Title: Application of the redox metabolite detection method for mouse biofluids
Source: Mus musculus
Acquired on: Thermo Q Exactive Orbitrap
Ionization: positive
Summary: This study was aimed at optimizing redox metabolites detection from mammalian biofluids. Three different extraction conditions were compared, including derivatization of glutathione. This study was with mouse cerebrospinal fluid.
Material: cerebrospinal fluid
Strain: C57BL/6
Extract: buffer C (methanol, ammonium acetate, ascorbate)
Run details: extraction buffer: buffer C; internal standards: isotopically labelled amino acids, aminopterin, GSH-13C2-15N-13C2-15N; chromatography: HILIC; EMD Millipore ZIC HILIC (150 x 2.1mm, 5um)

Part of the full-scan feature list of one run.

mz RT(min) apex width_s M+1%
196.105 11.58 1.5e4 20 -
173.117 11.58 1.3e4 9 -
196.941 11.62 4.0e4 20 -
139.075 11.62 2.6e4 53 -
219.004 11.62 2.2e4 11 -
374.885 11.62 2.1e4 11 -
366.985 11.65 4.9e4 13 -
211.003 11.65 4.9e4 13 -
191.958 11.65 3.9e4 18 -
281.953 11.65 3.4e4 11 -
303.935 11.65 2.5e4 11 -
327.253 11.65 2.5e4 20 -
252.029 11.65 2.4e4 13 -
125.038 11.65 2.2e4 11 -
305.268 11.65 2.0e4 11 -
150.931 11.65 2.0e4 9 -
287.957 11.65 1.9e4 9 -
159.157 11.65 1.9e4 13 -
166.107 11.65 1.9e4 13 -
123.080 11.65 1.8e4 9 -
115.075 11.65 1.7e4 11 -
208.934 11.65 1.5e4 11 -
255.008 11.69 7.5e4 28 -
195.025 11.69 7.2e4 15 -
268.925 11.69 5.9e4 13 -
193.008 11.69 5.6e4 22 -
134.966 11.69 5.1e4 18 -
215.973 11.69 3.0e4 18 -
124.041 11.69 3.0e4 68 -
111.117 11.69 2.9e4 61 -
225.071 11.69 2.8e4 26 -
268.913 11.69 2.5e4 9 -
380.902 11.69 2.3e4 9 -
79.021 11.69 1.9e4 20 -
215.164 11.69 1.9e4 28 -
159.065 11.69 1.6e4 9 -
288.195 11.69 1.4e4 9 -
167.143 11.69 1.2e4 9 -
231.950 11.73 3.9e4 20 -
230.916 11.73 3.7e4 20 -
